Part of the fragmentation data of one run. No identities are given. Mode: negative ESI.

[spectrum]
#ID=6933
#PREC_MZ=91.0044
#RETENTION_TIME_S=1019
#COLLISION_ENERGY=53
# Mass  INTENSITY
51.959  82.76
84.226  100.00

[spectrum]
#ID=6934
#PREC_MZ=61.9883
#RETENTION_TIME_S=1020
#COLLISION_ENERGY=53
# Mass  INTENSITY
61.988  100.00

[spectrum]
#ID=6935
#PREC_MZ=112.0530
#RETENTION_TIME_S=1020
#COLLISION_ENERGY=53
# Mass  INTENSITY
61.539  2.26
65.227  2.30
88.839  2.86
112.053  100.00

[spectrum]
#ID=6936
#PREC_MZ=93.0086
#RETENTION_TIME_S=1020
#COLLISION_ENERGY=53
# Mass  INTENSITY
52.768  75.15
54.012  67.14
58.253  75.93
60.206  78.08
65.015  100.00
65.216  86.38

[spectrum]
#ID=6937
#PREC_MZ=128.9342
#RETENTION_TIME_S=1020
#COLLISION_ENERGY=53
# Mass  INTENSITY
54.104  20.91
84.944  100.00
105.569  23.63

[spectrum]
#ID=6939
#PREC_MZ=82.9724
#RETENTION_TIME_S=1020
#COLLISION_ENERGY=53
# Mass  INTENSITY
82.955  100.00
83.026  44.48

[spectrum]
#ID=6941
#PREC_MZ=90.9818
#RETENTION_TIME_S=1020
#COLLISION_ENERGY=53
# Mass  INTENSITY
50.715  92.63
55.185  82.28
62.008  94.19
63.160  100.00

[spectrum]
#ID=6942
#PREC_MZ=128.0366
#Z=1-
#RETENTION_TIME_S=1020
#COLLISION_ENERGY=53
# Mass  INTENSITY
52.300  30.22
70.787  33.52
73.958  32.42
83.621  37.72
84.913  40.58
84.944  100.00
100.141  34.47

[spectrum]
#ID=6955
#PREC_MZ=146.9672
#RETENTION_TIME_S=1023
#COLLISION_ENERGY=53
# Mass  INTENSITY
61.988  100.00

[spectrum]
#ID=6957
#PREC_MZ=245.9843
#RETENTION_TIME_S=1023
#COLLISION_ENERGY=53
# Mass  INTENSITY
61.988  100.00

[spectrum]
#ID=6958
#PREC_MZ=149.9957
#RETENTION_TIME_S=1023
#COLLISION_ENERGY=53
# Mass  INTENSITY
51.899  80.52
53.090  76.86
56.078  88.13
58.445  86.08
61.566  84.72
65.763  91.16
66.253  92.82
74.022  98.29
80.342  95.51
84.444  93.90
86.362  89.94
93.667  83.89
108.538  88.33
128.487  99.02
131.441  94.43
131.486  95.02
145.250  100.00

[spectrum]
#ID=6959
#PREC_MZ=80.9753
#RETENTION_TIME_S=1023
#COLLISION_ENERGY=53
# Mass  INTENSITY
52.331  81.20
62.604  100.00
74.599  92.87

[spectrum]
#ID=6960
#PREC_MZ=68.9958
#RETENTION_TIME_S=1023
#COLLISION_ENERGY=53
# Mass  INTENSITY
57.349  87.00
60.554  81.00
61.845  100.00
63.276  98.26

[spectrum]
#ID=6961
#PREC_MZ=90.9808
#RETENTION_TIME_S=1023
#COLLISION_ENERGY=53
# Mass  INTENSITY
54.898  77.15
72.715  100.00

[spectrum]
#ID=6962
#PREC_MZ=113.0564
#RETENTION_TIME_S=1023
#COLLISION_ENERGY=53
# Mass  INTENSITY
68.996  100.00

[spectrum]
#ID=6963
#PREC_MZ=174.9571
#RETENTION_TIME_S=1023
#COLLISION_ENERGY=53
# Mass  INTENSITY
78.073  45.92
91.988  58.74
91.993  100.00
118.967  91.50
125.063  45.92
146.962  54.74

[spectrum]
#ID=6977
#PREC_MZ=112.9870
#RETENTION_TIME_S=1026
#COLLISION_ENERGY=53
# Mass  INTENSITY
68.996  100.00

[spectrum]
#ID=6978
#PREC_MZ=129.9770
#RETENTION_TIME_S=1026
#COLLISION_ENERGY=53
# Mass  INTENSITY
53.025  4.16
53.049  4.98
61.988  100.00
88.041  5.36
91.993  8.01

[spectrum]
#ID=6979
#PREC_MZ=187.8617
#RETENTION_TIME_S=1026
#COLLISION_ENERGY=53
# Mass  INTENSITY
56.065  5.94
61.988  100.00
132.157  7.14
141.870  38.45
159.880  34.30

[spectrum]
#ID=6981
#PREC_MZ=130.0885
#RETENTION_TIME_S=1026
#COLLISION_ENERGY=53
# Mass  INTENSITY
61.988  100.00
79.624  5.65
82.808  5.36
91.990  6.27
107.536  5.31
113.872  5.06

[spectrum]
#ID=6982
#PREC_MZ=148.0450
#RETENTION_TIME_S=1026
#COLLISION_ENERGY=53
# Mass  INTENSITY
51.978  87.35
58.554  91.89
59.249  94.78
59.409  85.25
99.148  96.48
113.467  100.00

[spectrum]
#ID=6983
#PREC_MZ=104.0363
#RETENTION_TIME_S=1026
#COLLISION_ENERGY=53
# Mass  INTENSITY
53.054  34.96
53.919  34.81
72.010  40.21
73.986  45.31
74.025  100.00

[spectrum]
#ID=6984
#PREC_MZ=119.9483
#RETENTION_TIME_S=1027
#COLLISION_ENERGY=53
# Mass  INTENSITY
59.009  9.86
61.988  100.00
76.075  10.63
91.991  27.49

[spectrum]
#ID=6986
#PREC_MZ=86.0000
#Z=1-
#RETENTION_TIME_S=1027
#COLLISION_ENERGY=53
# Mass  INTENSITY
58.674  40.87
60.248  31.93
72.168  40.82
86.000  100.00

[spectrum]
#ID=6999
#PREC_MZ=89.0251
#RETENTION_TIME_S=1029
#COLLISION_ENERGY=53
# Mass  INTENSITY
57.070  1.68
71.014  2.28
87.010  2.59
89.025  100.00

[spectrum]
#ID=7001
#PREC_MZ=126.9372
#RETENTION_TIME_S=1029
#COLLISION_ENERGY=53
# Mass  INTENSITY
82.947  100.00
91.991  25.46
106.967  13.31

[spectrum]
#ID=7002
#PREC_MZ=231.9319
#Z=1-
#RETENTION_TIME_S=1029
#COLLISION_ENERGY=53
# Mass  INTENSITY
61.988  39.55
91.990  42.48
99.927  100.00
186.785  35.79
195.087  41.24

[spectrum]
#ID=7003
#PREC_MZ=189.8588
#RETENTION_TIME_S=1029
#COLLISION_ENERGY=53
# Mass  INTENSITY
51.949  10.93
61.988  100.00
65.926  9.85
78.032  8.91
91.992  12.45
143.866  58.69
161.877  25.90

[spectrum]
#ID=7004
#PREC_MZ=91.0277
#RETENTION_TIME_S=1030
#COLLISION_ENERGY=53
# Mass  INTENSITY
56.592  86.13
59.121  88.28
61.456  87.84
61.879  88.38
76.789  100.00

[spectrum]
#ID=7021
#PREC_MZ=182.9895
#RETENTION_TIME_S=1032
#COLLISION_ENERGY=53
# Mass  INTENSITY
68.996  100.00
112.987  24.98

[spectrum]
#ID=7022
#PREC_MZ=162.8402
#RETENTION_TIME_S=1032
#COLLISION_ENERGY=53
# Mass  INTENSITY
61.988  49.95
91.994  37.35
122.923  26.56
162.841  100.00

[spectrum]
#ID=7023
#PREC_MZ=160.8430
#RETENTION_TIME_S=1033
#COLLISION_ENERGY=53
# Mass  INTENSITY
54.547  13.78
55.051  12.82
56.987  12.93
57.719  14.10
63.615  13.60
67.223  13.00
86.518  15.77
89.269  15.70
160.844  100.00

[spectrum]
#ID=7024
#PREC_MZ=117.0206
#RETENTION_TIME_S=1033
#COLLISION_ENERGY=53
# Mass  INTENSITY
57.567  12.49
58.627  10.97
59.506  12.23
73.030  100.00
89.428  13.16
99.927  23.54

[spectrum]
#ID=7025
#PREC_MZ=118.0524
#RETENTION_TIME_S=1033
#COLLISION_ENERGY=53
# Mass  INTENSITY
69.903  32.28
72.009  63.92
74.025  100.00
118.052  40.89

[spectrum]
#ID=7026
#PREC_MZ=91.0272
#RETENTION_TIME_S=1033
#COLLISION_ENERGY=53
# Mass  INTENSITY
60.283  80.08
62.244  100.00
80.958  95.51

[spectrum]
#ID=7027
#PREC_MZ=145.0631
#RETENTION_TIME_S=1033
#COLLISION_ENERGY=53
# Mass  INTENSITY
56.444  94.97
65.981  83.45
67.341  93.70
78.628  91.02
112.384  100.00

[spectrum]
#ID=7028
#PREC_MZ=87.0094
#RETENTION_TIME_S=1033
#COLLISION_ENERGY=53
# Mass  INTENSITY
50.649  74.51
57.456  70.26
66.865  76.32
76.840  87.94
87.009  100.00

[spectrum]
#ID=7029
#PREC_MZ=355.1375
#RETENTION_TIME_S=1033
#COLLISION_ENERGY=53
# Mass  INTENSITY
110.074  100.00
170.093  63.77
176.073  64.50
195.198  59.38
221.098  69.29
329.274  60.64

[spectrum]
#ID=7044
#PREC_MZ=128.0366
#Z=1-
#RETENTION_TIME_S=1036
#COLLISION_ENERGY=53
# Mass  INTENSITY
59.004  4.56
59.781  5.42
72.413  5.08
91.992  7.81
128.037  100.00

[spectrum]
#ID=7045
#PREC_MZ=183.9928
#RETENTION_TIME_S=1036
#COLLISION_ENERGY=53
# Mass  INTENSITY
68.996  100.00
69.999  49.27
91.992  15.56
113.991  19.74

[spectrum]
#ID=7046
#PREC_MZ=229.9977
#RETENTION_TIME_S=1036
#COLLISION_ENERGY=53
# Mass  INTENSITY
68.996  100.00
69.999  44.73
112.987  24.05
113.991  28.47
151.031  9.53
174.006  9.26
183.993  10.52
187.190  10.19
219.755  10.45

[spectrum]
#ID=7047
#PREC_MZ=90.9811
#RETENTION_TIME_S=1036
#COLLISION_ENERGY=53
# Mass  INTENSITY
57.991  73.14
80.544  100.00
86.824  82.91

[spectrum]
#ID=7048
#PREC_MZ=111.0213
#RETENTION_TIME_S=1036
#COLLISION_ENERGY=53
# Mass  INTENSITY
78.960  80.86
91.988  59.96
91.993  98.78
111.021  100.00

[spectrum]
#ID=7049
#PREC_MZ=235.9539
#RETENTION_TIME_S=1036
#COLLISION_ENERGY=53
# Mass  INTENSITY
61.988  100.00
73.063  6.08
81.011  6.08
91.992  8.96
144.846  6.63

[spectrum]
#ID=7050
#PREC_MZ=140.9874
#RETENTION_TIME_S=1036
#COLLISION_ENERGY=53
# Mass  INTENSITY
54.472  80.22
67.884  100.00
85.792  92.33
87.684  84.67
94.966  97.71
132.858  96.63

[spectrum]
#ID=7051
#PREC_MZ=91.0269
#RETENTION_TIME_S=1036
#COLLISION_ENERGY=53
# Mass  INTENSITY
54.277  80.47
63.132  85.60
68.114  81.54
72.169  100.00

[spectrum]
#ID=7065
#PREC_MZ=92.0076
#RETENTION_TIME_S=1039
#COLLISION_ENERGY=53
# Mass  INTENSITY
53.827  71.24
67.783  100.00
69.148  84.57
87.312  88.48

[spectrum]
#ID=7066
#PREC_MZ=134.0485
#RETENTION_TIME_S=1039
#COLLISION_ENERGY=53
# Mass  INTENSITY
92.026  21.09
107.038  49.12
116.091  15.75
134.048  100.00

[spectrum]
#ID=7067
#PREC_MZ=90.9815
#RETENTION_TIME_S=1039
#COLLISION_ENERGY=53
# Mass  INTENSITY
58.860  97.22
71.910  100.00

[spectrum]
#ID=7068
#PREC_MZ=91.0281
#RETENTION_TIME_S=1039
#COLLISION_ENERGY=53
# Mass  INTENSITY
53.121  74.51
62.680  77.78
64.928  72.85
80.629  86.28
86.118  87.50
89.358  100.00
89.435  75.73

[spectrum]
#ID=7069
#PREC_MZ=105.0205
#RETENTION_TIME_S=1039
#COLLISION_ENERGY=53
# Mass  INTENSITY
57.682  10.00
58.191  8.44
59.014  100.00
61.748  9.25
69.768  10.23
91.989  26.22
91.994  13.75
95.616  10.61

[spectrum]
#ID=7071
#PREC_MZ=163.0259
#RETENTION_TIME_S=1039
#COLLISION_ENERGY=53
# Mass  INTENSITY
61.988  100.00
63.955  41.36
90.929  45.82
91.992  42.88
107.010  51.74
143.990  46.08

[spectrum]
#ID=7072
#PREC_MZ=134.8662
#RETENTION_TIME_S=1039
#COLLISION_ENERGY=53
# Mass  INTENSITY
65.015  42.24
66.010  21.13
68.090  8.23
79.967  8.64
89.025  29.64
92.026  100.00
127.929  9.78
134.867  53.61

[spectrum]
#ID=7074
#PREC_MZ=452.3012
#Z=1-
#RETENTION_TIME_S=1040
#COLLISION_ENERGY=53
# Mass  INTENSITY
65.985  39.45
91.988  100.00
91.994  85.84
103.917  46.12
115.878  45.95
331.263  48.75
431.124  51.61

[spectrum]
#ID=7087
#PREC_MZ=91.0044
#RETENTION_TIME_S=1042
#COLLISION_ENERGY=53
# Mass  INTENSITY
54.989  100.00
59.932  89.89
75.152  97.31

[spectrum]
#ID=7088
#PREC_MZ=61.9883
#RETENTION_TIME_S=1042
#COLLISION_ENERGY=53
# Mass  INTENSITY
61.988  100.00

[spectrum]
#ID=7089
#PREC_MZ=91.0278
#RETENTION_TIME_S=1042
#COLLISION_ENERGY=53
# Mass  INTENSITY
62.907  97.51
69.007  95.46
84.036  100.00
85.350  98.14
86.804  98.29

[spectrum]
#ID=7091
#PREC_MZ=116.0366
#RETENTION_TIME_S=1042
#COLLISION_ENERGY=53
# Mass  INTENSITY
50.782  82.37
65.016  85.35
81.500  85.99
106.054  86.47
110.005  100.00

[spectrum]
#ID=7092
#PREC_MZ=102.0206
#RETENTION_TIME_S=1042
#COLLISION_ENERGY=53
# Mass  INTENSITY
50.717  51.56
55.689  63.18
59.117  51.66
62.543  56.64
91.992  100.00
96.698  64.26
97.277  64.11

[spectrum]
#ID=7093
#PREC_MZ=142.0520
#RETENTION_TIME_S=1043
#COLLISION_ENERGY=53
# Mass  INTENSITY
67.854  58.89
68.611  55.13
91.991  100.00
109.239  70.36
129.556  59.57
135.736  67.29

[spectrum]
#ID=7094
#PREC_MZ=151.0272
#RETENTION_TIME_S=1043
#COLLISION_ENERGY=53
# Mass  INTENSITY
53.409  71.97
53.412  69.58
54.374  77.05
86.522  88.23
98.466  83.20
108.021  100.00
122.218  76.27
151.027  93.02

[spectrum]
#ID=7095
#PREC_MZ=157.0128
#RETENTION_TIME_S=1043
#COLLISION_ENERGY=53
# Mass  INTENSITY
63.243  67.29
71.292  62.01
89.025  100.00
120.952  70.02

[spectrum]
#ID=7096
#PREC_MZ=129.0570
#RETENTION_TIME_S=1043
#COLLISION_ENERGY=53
# Mass  INTENSITY
84.944  100.00
85.986  22.12
91.991  22.77
111.095  26.51
118.929  22.12

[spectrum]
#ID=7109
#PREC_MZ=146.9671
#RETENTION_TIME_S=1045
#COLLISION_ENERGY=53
# Mass  INTENSITY
61.988  100.00

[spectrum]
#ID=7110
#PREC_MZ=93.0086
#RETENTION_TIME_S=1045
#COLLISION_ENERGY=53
# Mass  INTENSITY
75.803  99.46
93.010  100.00

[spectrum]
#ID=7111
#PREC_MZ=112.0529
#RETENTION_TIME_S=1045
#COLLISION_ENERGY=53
# Mass  INTENSITY
84.097  2.76
91.991  7.46
102.052  3.09
112.053  100.00

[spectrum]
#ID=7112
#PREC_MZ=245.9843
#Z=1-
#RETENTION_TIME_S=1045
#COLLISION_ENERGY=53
# Mass  INTENSITY
61.988  100.00
68.996  3.53

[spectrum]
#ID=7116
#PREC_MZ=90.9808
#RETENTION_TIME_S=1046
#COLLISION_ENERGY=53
# Mass  INTENSITY
55.552  79.25
59.273  83.40
60.785  96.83
69.722  95.41
76.502  100.00
76.883  90.28
79.583  92.68
83.518  88.77

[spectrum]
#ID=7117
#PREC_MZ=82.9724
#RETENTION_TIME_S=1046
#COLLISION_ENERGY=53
# Mass  INTENSITY
59.146  100.00
74.938  99.19

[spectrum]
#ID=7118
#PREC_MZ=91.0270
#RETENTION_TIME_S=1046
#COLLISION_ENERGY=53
# Mass  INTENSITY
56.548  100.00

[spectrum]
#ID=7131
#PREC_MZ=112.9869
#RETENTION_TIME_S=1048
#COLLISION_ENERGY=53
# Mass  INTENSITY
68.996  100.00

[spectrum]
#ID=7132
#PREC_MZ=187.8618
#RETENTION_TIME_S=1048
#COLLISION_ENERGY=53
# Mass  INTENSITY
61.988  100.00
81.986  4.45
91.990  5.39
141.869  57.91
159.880  34.20
187.863  4.74

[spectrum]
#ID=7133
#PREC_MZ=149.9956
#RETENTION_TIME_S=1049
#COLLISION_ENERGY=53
# Mass  INTENSITY
54.354  64.99
57.003  75.24
62.498  71.78
76.527  100.00
85.588  91.75
149.996  94.48

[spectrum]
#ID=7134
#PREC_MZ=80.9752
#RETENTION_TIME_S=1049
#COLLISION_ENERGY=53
# Mass  INTENSITY
54.127  100.00
61.504  99.90

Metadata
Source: Mus musculus
MS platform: Thermo Q Exactive Orbitrap
Study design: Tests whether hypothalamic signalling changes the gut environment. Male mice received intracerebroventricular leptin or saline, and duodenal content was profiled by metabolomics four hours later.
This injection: time: 4 h after injection; treatment: vehicle (saline); material: duodenum intestinal content; chromatography: HILIC; Merck SeQuant ZIC-HILIC (150 x 2.1 mm, 5 µm); sample source: Intestinal content
Study: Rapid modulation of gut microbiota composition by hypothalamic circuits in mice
